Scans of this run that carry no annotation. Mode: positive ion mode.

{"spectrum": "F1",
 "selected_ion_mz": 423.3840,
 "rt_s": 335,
 "peaks": {"111.0790": 70, "121.0865": 77, "141.9601": 85, "149.9774": 74, "320.2939": 1000, "321.2979": 243, "365.1317": 74, "382.1490": 77, "389.2695": 85, "420.3243": 85}}

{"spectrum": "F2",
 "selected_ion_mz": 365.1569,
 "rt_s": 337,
 "peaks": {"111.1146": 32, "121.1040": 28, "149.1312": 28, "167.0679": 37, "211.1501": 28, "237.2189": 31, "251.0915": 28, "291.1328": 31, "341.1252": 48, "363.1561": 1000}}

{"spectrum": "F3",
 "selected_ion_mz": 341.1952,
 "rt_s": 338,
 "peaks": {"105.0337": 188, "105.0683": 143, "133.0644": 239, "134.0666": 151, "135.0818": 181, "147.0812": 168, "173.0971": 259, "191.1068": 1000, "192.1098": 334, "325.1419": 276}}

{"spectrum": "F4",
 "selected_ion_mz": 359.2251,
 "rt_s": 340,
 "peaks": {"105.0338": 56, "107.0475": 29, "135.0800": 110, "161.0953": 206, "162.1021": 30, "163.0761": 279, "173.0962": 43, "191.1063": 1000, "192.1098": 182, "323.1702": 36}}

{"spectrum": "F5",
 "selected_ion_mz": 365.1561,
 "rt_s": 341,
 "peaks": {"125.0565": 266, "163.0731": 329, "236.1088": 266, "273.1454": 405, "305.1068": 367, "325.1616": 291, "338.1776": 279, "347.3834": 291, "363.1563": 1000, "363.2120": 279}}

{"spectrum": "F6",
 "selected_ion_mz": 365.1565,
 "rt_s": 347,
 "peaks": {"192.9441": 226, "209.1157": 215, "243.0947": 258, "252.0315": 226, "304.2013": 237, "335.1902": 247, "336.1956": 237, "345.1566": 237, "362.2468": 247, "363.1606": 1000}}

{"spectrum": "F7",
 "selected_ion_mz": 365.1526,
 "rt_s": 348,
 "peaks": {"125.0588": 333, "263.1221": 365, "293.0121": 317, "293.1550": 365, "297.0691": 301, "315.8932": 301, "327.1617": 349, "331.2343": 301, "345.2378": 349, "363.1551": 1000}}

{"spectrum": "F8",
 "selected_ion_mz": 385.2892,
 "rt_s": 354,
 "peaks": {"139.0942": 556, "182.1120": 1000, "219.9796": 556, "233.0969": 722, "254.2548": 584, "326.1515": 584, "343.2968": 584, "344.1667": 556, "365.2755": 389, "383.2937": 584}}

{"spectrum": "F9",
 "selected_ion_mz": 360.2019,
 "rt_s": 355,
 "peaks": {"104.8573": 29, "105.0332": 288, "106.0352": 24, "163.0752": 1000, "164.0769": 198, "297.6823": 29, "319.1414": 23, "327.2512": 23, "357.2495": 17, "358.2657": 117}}

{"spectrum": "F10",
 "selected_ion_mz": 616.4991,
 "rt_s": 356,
 "peaks": {"133.0884": 354, "207.1334": 369, "221.1384": 738, "223.1550": 369, "228.1334": 354, "309.2008": 354, "319.2267": 338, "427.1792": 400, "599.4364": 1000, "600.4424": 631}}

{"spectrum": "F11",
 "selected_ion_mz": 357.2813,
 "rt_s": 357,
 "peaks": {"105.0334": 345, "163.0094": 26, "163.0751": 1000, "226.2096": 28, "264.2484": 30, "265.2513": 29, "300.0367": 25, "314.2025": 28, "333.1797": 29, "355.2809": 41}}

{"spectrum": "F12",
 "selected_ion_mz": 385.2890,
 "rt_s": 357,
 "peaks": {"134.9889": 65, "138.0878": 620, "150.9700": 80, "196.0937": 1000, "197.0971": 157, "203.1782": 68, "217.1113": 71, "279.1418": 83, "365.0977": 68, "383.3419": 71}}

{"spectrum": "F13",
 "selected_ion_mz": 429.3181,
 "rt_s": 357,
 "peaks": {"117.0042": 371, "138.0905": 678, "182.1146": 661, "188.0978": 355, "194.9875": 371, "251.1956": 452, "323.3159": 1000, "324.3124": 452, "389.1167": 355, "426.3623": 371}}

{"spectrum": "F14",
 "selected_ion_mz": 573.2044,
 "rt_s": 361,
 "peaks": {"109.0620": 846, "125.0943": 923, "160.1060": 1000, "185.0995": 846, "261.1136": 923, "261.1403": 884, "286.2449": 884, "377.2431": 769, "533.0143": 923, "553.3972": 962}}

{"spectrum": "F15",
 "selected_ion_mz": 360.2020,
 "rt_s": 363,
 "peaks": {"105.0332": 223, "106.0360": 40, "163.0753": 1000, "164.0776": 185, "165.0796": 16, "166.0929": 20, "167.0962": 17, "219.0784": 17, "318.2169": 15, "321.1158": 23}}

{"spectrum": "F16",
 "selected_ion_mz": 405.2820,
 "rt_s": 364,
 "peaks": {"105.0345": 387, "163.0737": 547, "165.0848": 320, "229.2038": 267, "243.0571": 520, "244.0283": 253, "273.2142": 253, "313.9982": 267, "359.7795": 267, "365.1375": 1000}}

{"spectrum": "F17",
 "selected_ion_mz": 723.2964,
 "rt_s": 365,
 "peaks": {"247.1314": 62, "380.0129": 55, "381.1102": 1000, "382.1138": 385, "383.1120": 109, "384.1168": 60, "484.7298": 55, "515.1684": 60, "709.4257": 62, "717.7746": 65}}

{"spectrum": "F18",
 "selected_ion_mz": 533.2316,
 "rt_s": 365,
 "peaks": {"105.0320": 275, "163.0735": 140, "301.1165": 88, "362.1259": 1000, "363.1247": 198, "364.1296": 113, "381.0958": 162, "399.1140": 124, "400.1199": 85, "503.1340": 165}}

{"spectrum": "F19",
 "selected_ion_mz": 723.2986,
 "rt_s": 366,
 "peaks": {"105.0366": 56, "354.1417": 62, "355.1863": 58, "365.1399": 120, "381.1087": 1000, "382.1164": 222, "383.1059": 95, "384.1151": 62, "432.2407": 49, "439.1045": 62}}

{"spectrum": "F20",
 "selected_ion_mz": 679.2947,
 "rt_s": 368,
 "peaks": {"233.0242": 79, "259.8299": 86, "294.9378": 89, "322.1998": 79, "337.1078": 240, "338.1067": 181, "365.1354": 1000, "366.1409": 214, "367.1458": 92, "381.0989": 82}}

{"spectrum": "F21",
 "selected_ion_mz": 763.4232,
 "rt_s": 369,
 "peaks": {"141.1110": 94, "221.0542": 185, "365.1344": 536, "419.0697": 109, "420.1845": 101, "421.2296": 1000, "422.2310": 239, "423.0916": 120, "436.0949": 130, "732.4972": 94}}

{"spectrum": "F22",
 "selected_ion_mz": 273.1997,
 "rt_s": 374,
 "peaks": {"137.1293": 439, "158.9620": 245, "169.0888": 245, "182.1066": 265, "197.1346": 674, "211.1086": 286, "225.1297": 367, "240.1524": 327, "255.1764": 1000, "256.1800": 653}}

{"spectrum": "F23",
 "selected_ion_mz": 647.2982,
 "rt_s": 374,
 "peaks": {"124.0824": 44, "225.1525": 37, "272.1277": 37, "335.1258": 1000, "336.1270": 194, "337.1042": 483, "338.1109": 44, "365.1369": 83, "399.1855": 64, "402.2181": 37}}

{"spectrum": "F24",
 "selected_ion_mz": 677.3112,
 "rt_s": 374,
 "peaks": {"106.0733": 66, "167.0397": 66, "205.1070": 89, "254.0459": 70, "313.0408": 70, "314.8656": 79, "337.1089": 190, "338.1191": 89, "365.1349": 1000, "366.1365": 304}}

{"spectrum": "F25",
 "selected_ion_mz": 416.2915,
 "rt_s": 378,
 "peaks": {"98.9771": 45, "141.1117": 63, "144.1001": 49, "151.0958": 315, "257.2484": 51, "291.0922": 43, "293.1684": 43, "319.2850": 1000, "320.2881": 203, "336.3083": 65}}

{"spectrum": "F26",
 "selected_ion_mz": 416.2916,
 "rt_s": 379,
 "peaks": {"133.0863": 81, "141.1110": 68, "151.0951": 272, "172.9627": 68, "286.2112": 71, "319.2843": 1000, "320.2400": 65, "320.2871": 285, "333.1445": 99, "369.1652": 167}}

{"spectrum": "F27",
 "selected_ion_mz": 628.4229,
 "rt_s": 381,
 "peaks": {"105.0650": 76, "120.9565": 126, "221.1401": 87, "243.1191": 69, "254.1408": 90, "317.1770": 1000, "318.1750": 253, "332.1537": 72, "339.1287": 87, "614.4478": 79}}

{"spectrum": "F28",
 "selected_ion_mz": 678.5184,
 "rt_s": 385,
 "peaks": {"105.0703": 432, "219.2225": 351, "287.9697": 311, "337.1015": 473, "365.1370": 432, "371.1780": 311, "636.4037": 378, "661.4515": 1000, "662.4536": 500, "675.3714": 324}}

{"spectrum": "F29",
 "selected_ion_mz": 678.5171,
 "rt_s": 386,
 "peaks": {"150.1358": 658, "177.1082": 392, "247.2080": 456, "337.1031": 886, "339.1647": 506, "349.1792": 418, "365.1351": 1000, "366.1350": 734, "661.4547": 962, "662.4554": 759}}

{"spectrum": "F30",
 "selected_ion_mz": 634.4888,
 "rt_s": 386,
 "peaks": {"117.0709": 417, "119.0866": 361, "147.0828": 472, "147.1158": 375, "201.1273": 445, "231.2160": 361, "247.2067": 403, "339.1606": 556, "617.4229": 1000, "618.4337": 417}}

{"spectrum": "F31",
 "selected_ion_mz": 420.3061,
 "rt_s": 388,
 "peaks": {"104.0100": 1000, "163.0730": 880, "233.1911": 760, "339.1521": 560, "401.2049": 560}}

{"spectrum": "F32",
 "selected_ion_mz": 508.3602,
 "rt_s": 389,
 "peaks": {"199.0897": 73, "247.2002": 73, "350.0786": 83, "403.2393": 76, "408.3433": 76, "421.2161": 103, "426.3702": 90, "429.3196": 1000, "430.3350": 252, "460.7918": 80}}

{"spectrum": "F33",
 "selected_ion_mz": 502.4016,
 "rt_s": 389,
 "peaks": {"133.0862": 228, "221.1343": 125, "291.2314": 113, "359.2060": 484, "360.2076": 155, "407.3358": 707, "408.3384": 150, "424.3622": 491, "485.3464": 1000, "486.3503": 261}}

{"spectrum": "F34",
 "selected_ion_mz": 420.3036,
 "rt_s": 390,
 "peaks": {"105.0370": 284, "163.0766": 1000, "164.0851": 284, "180.9815": 395, "339.1528": 222, "344.8387": 259, "377.1505": 296, "407.3422": 284, "418.2610": 222}}

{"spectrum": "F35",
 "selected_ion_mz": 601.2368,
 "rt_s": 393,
 "peaks": {"125.1298": 862, "129.0633": 862, "175.1528": 724, "195.9016": 724, "204.0063": 759, "247.8506": 827, "317.7045": 827, "344.8051": 759, "365.1381": 1000, "593.9183": 793}}

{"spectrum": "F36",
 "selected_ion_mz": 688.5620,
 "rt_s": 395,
 "peaks": {"257.2470": 359, "258.2642": 469, "265.1577": 328, "301.2642": 328, "309.1870": 344, "319.1275": 390, "346.3060": 328, "361.7207": 390, "621.7587": 422, "671.4957": 1000}}

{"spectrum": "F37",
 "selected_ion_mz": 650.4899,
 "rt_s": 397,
 "peaks": {"151.0407": 359, "311.2702": 422, "337.1053": 1000, "400.2505": 344, "410.2199": 391, "416.0795": 391, "472.1707": 344, "568.3127": 328, "648.4603": 719, "648.9482": 406}}

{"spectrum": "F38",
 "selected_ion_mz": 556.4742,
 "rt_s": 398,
 "peaks": {"133.0865": 198, "177.1076": 211, "221.1409": 108, "257.2433": 118, "301.2725": 108, "302.2793": 180, "309.1936": 124, "371.2304": 279, "539.4139": 1000, "540.4151": 427}}

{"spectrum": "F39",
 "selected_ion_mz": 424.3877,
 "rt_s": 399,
 "peaks": {"133.0863": 315, "169.1960": 110, "177.1109": 308, "214.2270": 92, "221.1356": 116, "239.1486": 353, "257.2461": 130, "301.2721": 130, "407.3357": 1000, "408.3408": 421}}

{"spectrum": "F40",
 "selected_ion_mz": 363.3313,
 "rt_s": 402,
 "peaks": {"105.0325": 212, "133.0844": 955, "163.0748": 333, "169.1991": 186, "170.1997": 250, "177.1100": 628, "195.1225": 1000, "213.2175": 212, "243.0960": 321, "257.2456": 244}}

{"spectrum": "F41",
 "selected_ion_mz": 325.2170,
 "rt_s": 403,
 "peaks": {"105.0325": 412, "123.0789": 471, "145.0994": 569, "171.1373": 432, "177.1742": 471, "261.0747": 392, "265.2352": 412, "267.2648": 412, "285.2784": 1000, "286.7395": 490}}

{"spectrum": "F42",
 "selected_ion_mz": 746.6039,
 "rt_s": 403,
 "peaks": {"117.0902": 393, "125.1009": 411, "222.1465": 375, "238.0280": 429, "265.1623": 589, "314.3718": 393, "509.9966": 393, "650.4553": 447, "729.5352": 1000, "730.5346": 893}}

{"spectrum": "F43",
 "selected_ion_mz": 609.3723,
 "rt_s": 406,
 "peaks": {"111.0894": 656, "177.1133": 625, "283.2673": 1000, "345.8618": 625, "361.7998": 719, "482.5304": 719, "499.4776": 656, "560.1428": 813, "580.7983": 687, "596.3436": 781}}

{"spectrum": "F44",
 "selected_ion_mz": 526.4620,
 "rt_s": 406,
 "peaks": {"133.0852": 210, "177.1123": 176, "221.1362": 187, "271.2621": 155, "315.2829": 150, "327.2016": 455, "328.2073": 109, "509.4030": 1000, "510.4070": 379, "511.4131": 109}}

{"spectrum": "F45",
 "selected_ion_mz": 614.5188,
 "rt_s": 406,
 "peaks": {"133.0877": 247, "177.1134": 207, "221.1364": 241, "337.1115": 178, "415.2581": 276, "416.2566": 155, "597.4546": 1000, "598.4632": 448, "599.4670": 287, "612.4487": 184}}

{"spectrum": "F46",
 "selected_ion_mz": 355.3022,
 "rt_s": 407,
 "peaks": {"129.0724": 613, "172.1192": 645, "331.3082": 452, "336.2899": 613, "343.2050": 742, "353.1717": 1000}}

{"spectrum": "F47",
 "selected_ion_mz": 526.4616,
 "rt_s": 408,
 "peaks": {"133.0859": 483, "177.1102": 303, "221.1380": 86, "271.2591": 114, "315.2902": 107, "327.2030": 610, "328.2070": 183, "509.4054": 1000, "510.4057": 569, "511.4053": 110}}

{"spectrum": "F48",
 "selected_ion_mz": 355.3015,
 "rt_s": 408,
 "peaks": {"166.9627": 465, "173.9893": 465, "174.1021": 535, "313.2906": 1000, "331.3000": 605, "353.2853": 442}}

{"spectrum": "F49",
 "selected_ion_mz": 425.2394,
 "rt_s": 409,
 "peaks": {"195.1429": 298, "225.1466": 343, "270.0524": 298, "337.2022": 343, "361.8001": 313, "363.2310": 298, "365.2016": 776, "370.1485": 313, "377.3257": 448, "385.1811": 1000}}

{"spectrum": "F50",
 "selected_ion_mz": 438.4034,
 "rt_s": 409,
 "peaks": {"123.1209": 95, "133.0867": 304, "151.0963": 83, "239.1493": 700, "240.1550": 154, "355.2838": 213, "356.2829": 237, "421.3538": 1000, "422.3568": 269, "423.3569": 123}}

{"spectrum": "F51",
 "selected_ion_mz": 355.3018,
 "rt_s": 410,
 "peaks": {"111.1167": 778, "147.0796": 741, "147.1085": 741, "263.2316": 703, "299.1801": 1000, "313.2955": 593, "331.3008": 926, "332.3070": 815, "335.2987": 593, "345.2893": 852}}

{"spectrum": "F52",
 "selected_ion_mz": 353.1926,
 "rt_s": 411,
 "peaks": {"109.1077": 447, "133.0853": 809, "142.9395": 830, "151.0967": 1000, "152.1007": 617, "301.2573": 553, "331.3011": 851, "335.2810": 468, "342.2041": 532, "351.2157": 511}}

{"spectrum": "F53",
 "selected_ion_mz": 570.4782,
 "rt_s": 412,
 "peaks": {"133.0843": 621, "134.0941": 171, "183.2110": 186, "221.1417": 357, "289.2026": 164, "371.2288": 1000, "519.0207": 179, "527.9911": 186, "553.4333": 871, "554.4329": 421}}

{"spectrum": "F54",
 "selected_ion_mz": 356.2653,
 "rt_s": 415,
 "peaks": {"131.0896": 400, "137.1363": 550, "147.0844": 550, "259.2626": 475, "263.2396": 1000, "313.3031": 725, "321.2656": 500, "339.1655": 475, "354.1731": 525}}

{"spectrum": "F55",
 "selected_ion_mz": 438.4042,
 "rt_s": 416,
 "peaks": {"115.9784": 100, "133.0846": 292, "177.1117": 114, "183.2112": 184, "195.1223": 96, "239.1493": 1000, "240.1504": 122, "421.3520": 690, "422.3565": 144, "423.3572": 118}}

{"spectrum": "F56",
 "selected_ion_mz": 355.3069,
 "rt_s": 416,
 "peaks": {"154.9928": 212, "155.1042": 183, "211.1269": 183, "263.2403": 327, "276.2899": 1000, "277.2934": 260, "313.2950": 221, "331.3017": 163, "336.3007": 192, "353.1711": 221}}

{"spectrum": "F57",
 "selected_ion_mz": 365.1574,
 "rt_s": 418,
 "peaks": {"107.9642": 655, "141.1651": 724, "259.1249": 1000}}

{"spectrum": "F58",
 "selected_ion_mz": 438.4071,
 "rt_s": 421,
 "peaks": {"133.0852": 419, "134.0920": 86, "177.1120": 342, "183.2098": 76, "239.1490": 658, "240.1517": 173, "271.2628": 103, "350.8640": 83, "421.3522": 1000, "422.3558": 385}}

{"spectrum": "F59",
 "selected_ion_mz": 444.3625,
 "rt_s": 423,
 "peaks": {"139.1059": 667, "163.0729": 634, "203.0533": 834, "205.1122": 667, "271.1502": 1000, "272.1602": 734, "311.3052": 667, "315.1758": 800, "342.8435": 667, "442.4054": 667}}

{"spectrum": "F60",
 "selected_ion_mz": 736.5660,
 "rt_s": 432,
 "peaks": {"174.1571": 438, "233.2033": 438, "337.1035": 521, "367.1937": 458, "435.8564": 500, "513.3381": 542, "555.3116": 604, "602.0672": 458, "732.5776": 646, "733.5820": 1000}}

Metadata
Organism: Homo sapiens
MS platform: maXis
Study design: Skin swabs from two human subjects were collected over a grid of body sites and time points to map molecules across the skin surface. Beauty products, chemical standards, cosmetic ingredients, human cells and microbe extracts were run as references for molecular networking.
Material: skin swab
Data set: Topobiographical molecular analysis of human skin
